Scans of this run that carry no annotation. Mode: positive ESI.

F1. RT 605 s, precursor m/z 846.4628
87.0445 0.05
89.0602 0.11
91.0578 0.05
95.0163 0.07
103.0757 1.00
104.0790 0.05
117.0915 0.03
133.0859 0.06
147.0471 0.07
147.1015 0.18
191.0756 0.03
200.2370 0.04
225.0426 0.05
299.0627 0.04

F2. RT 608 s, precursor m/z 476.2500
85.0771 0.02
111.0451 0.03
116.1445 0.03
129.0558 0.03
155.0702 0.64
156.0748 0.04
173.0808 0.16
200.2372 1.00
201.2405 0.22
217.1070 0.14
261.1352 0.02
389.1859 0.06
433.2069 0.61
434.2100 0.19

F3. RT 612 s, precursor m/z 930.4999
87.0454 0.03
89.0611 0.12
91.0579 0.06
95.0173 0.08
103.0757 1.00
104.0802 0.06
133.0859 0.06
147.0492 0.07
147.1015 0.20
167.0553 0.03
225.0428 0.06
270.3153 0.06
299.0622 0.05
447.3470 0.03

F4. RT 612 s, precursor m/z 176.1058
82.0531 0.32
93.0452 0.08
94.0530 0.19
95.0608 0.20
108.0685 0.09
120.0558 0.06
122.0715 0.06
134.0713 0.55
135.0791 1.00
136.0742 0.05
136.0858 0.11
153.0896 0.07
161.0820 0.08
176.1058 0.61

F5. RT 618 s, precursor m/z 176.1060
82.0531 0.34
93.0452 0.10
94.0531 0.17
95.0609 0.24
108.0685 0.10
120.0559 0.07
122.0715 0.06
134.0714 0.59
135.0792 1.00
136.0741 0.06
136.0859 0.13
153.0896 0.06
161.0821 0.10
176.1058 0.58

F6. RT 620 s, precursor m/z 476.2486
85.0772 0.03
111.0453 0.07
129.0561 0.03
130.1607 0.03
155.0702 0.71
156.0756 0.03
173.0831 0.10
200.2404 1.00
201.2407 0.21
217.1106 0.16
389.1804 0.14
433.1520 0.05
433.2060 0.63
434.2097 0.19

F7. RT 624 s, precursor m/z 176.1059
82.0531 0.38
93.0452 0.09
94.0530 0.16
95.0608 0.24
108.0685 0.10
120.0558 0.08
122.0715 0.05
134.0713 0.52
135.0791 1.00
136.0741 0.06
136.0858 0.12
153.0895 0.07
161.0819 0.09
176.1057 0.67

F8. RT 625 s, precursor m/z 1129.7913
89.0603 0.04
91.0586 0.02
103.0757 0.33
104.0801 0.01
133.0875 0.02
147.0490 0.02
147.1016 0.07
225.0463 0.02
255.2355 0.02
269.2499 0.01
285.0121 0.02
847.5601 0.02
903.6147 0.02
1129.7935 1.00

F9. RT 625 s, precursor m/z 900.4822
87.0455 0.04
89.0602 0.11
91.0578 0.07
95.0173 0.08
103.0757 1.00
104.0791 0.06
117.0912 0.03
133.0860 0.07
147.0491 0.08
147.1015 0.20
167.0555 0.03
225.0428 0.08
299.0615 0.06
359.0271 0.03

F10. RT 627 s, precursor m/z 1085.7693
87.0452 0.01
89.0602 0.04
95.0164 0.03
103.0757 0.33
104.0802 0.02
133.0874 0.02
147.0473 0.03
147.1015 0.07
225.0462 0.02
255.2358 0.02
269.2510 0.03
299.0656 0.02
803.5243 0.01
1085.7678 1.00

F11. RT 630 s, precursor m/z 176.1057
82.0531 0.34
93.0452 0.08
94.0530 0.17
95.0608 0.22
108.0685 0.09
120.0558 0.07
122.0714 0.05
134.0713 0.56
135.0791 1.00
136.0741 0.06
136.0858 0.12
153.0896 0.07
161.0820 0.09
176.1057 0.61

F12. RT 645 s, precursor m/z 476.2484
83.0503 0.03
111.0453 0.07
116.1446 0.02
155.0702 0.42
173.0812 0.12
200.2371 1.00
201.2408 0.22
217.1105 0.08
389.1873 0.06
390.1908 0.02
433.2065 0.39
434.2089 0.09

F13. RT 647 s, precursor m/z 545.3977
116.1438 0.03
200.2371 1.00
201.2405 0.14
270.3151 0.15
271.3184 0.04
479.2571 0.02

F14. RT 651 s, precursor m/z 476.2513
90.9771 0.32
111.0452 0.02
155.0703 0.32
173.0830 0.08
184.8904 0.02
200.2372 1.00
201.2405 0.24
217.1103 0.08
389.1835 0.02
425.8329 0.02
433.2071 0.30
434.2180 0.07

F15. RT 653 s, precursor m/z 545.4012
116.1438 0.02
200.2371 1.00
201.2405 0.15
270.3152 0.32
271.3186 0.08

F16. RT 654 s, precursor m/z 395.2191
116.9735 0.39
158.9951 0.28
173.0107 0.52
174.9902 0.75
177.0057 0.49
189.0055 0.72
191.0039 0.24
203.0210 0.30
331.1779 1.00
332.1808 0.27
333.1730 0.40
334.8179 0.37
349.1884 0.80
367.1993 0.33

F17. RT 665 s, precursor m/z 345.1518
84.9611 0.08
113.9646 0.06
155.0706 0.15
159.9717 0.04
173.0833 0.08
208.8862 0.08
226.8962 0.08
236.8801 0.03
253.8833 0.04
294.8862 0.04
308.8111 0.07
326.8226 0.03
336.8085 0.03
345.1521 1.00

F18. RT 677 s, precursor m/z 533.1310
102.0927 0.07
155.0713 0.13
178.9999 0.66
245.0131 0.11
245.0488 0.16
246.0161 0.07
267.0578 0.38
271.0259 0.65
289.0365 0.74
290.0433 0.07
315.0578 0.27
377.0895 1.00
378.1000 0.24
533.1318 0.83

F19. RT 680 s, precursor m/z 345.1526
110.0590 0.02
113.9649 0.04
155.0722 0.12
173.0831 0.11
217.1084 0.03
226.8958 0.04
253.8580 0.02
276.8766 0.04
293.9997 0.03
308.8135 0.03
316.8334 0.03
318.8383 0.03
322.8666 0.04
345.1516 1.00

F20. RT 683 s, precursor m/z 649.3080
79.8801 0.03
111.0452 0.14
112.1334 0.03
127.0767 0.04
139.1735 0.03
155.0702 1.00
156.0757 0.08
173.0833 0.25
214.9446 0.03
217.1103 0.27
382.8105 0.03
471.5496 0.04
547.8388 0.04
649.3144 0.17

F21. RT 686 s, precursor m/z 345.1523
84.9609 0.03
155.0706 0.15
169.1016 0.03
173.0826 0.04
226.8954 0.03
253.8856 0.03
294.8724 0.02
322.8682 0.10
345.1516 1.00

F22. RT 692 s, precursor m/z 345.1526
85.9180 0.02
113.9648 0.03
150.0424 0.02
155.0724 0.10
156.9787 0.02
173.0831 0.10
217.1086 0.03
253.8842 0.02
294.8724 0.08
300.8603 0.02
322.8694 0.13
345.1516 1.00

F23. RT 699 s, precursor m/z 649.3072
80.9420 0.04
86.8771 0.04
111.0374 0.06
111.0449 0.07
155.0702 1.00
156.0747 0.05
173.0828 0.26
217.1100 0.26

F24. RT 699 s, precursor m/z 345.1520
75.0644 0.02
155.0724 0.13
159.9716 0.02
163.1053 0.02
173.0824 0.08
264.8742 0.02
294.8707 0.03
309.8591 0.02
322.8675 0.08
345.1515 1.00

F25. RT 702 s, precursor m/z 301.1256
114.0926 0.04
178.8941 0.05
195.8972 0.05
206.8907 0.16
213.9078 0.06
224.8983 0.29
251.8888 0.32
254.8483 0.20
267.8993 0.05
269.8548 0.06
274.9050 0.06
277.8689 0.13
278.8746 0.04
301.1254 1.00

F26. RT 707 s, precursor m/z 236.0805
111.0442 0.04
155.0701 0.14
163.0300 0.07
169.9326 0.21
173.0833 0.04
183.9121 0.18
185.9278 0.05
201.9257 0.24
203.9382 0.20
213.9224 1.00
214.9265 0.09
219.9331 0.10
231.9331 0.16
236.0803 0.15

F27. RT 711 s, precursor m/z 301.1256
155.0716 0.04
206.8898 0.06
213.9086 0.03
224.9012 0.14
251.8848 0.23
254.8525 0.11
256.8546 0.04
267.9002 0.03
268.8539 0.04
269.8542 0.06
277.8670 0.04
278.8744 0.04
279.8820 0.04
301.1255 1.00

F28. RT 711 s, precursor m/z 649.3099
78.0024 0.04
83.0503 0.06
97.0589 0.04
111.0450 0.08
114.8510 0.04
116.9015 0.04
155.0701 1.00
156.0750 0.08
173.0828 0.21
217.1101 0.28
451.1957 0.05
605.2897 0.05
649.3112 0.14

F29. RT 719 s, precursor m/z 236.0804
155.0702 0.17
163.0276 0.08
169.9327 0.19
173.0811 0.05
183.9120 0.20
185.9303 0.05
201.9227 0.25
203.9385 0.24
213.9225 1.00
214.0888 0.05
214.9262 0.09
219.9329 0.12
231.9331 0.18
236.0803 0.24

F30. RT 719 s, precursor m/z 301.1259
84.9610 0.03
89.0613 0.03
155.0718 0.06
206.8896 0.04
213.9067 0.03
224.9015 0.15
251.8889 0.14
254.8508 0.05
256.8532 0.03
267.8542 0.03
267.8991 0.04
269.8546 0.05
277.8654 0.03
301.1254 1.00

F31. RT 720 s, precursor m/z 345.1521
118.0012 0.03
155.0723 0.13
173.0824 0.09
191.8255 0.02
253.0236 0.03
294.8722 0.10
309.8553 0.04
322.8672 0.14
345.1518 1.00

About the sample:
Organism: Homo sapiens
MS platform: Q Exactive
Study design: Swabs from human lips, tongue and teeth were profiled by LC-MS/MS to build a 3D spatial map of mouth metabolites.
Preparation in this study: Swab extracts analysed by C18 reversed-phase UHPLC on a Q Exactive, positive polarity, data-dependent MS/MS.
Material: mouth swab
Method: C18 RP-UHPLC, Q Exactive, positive mode
Project: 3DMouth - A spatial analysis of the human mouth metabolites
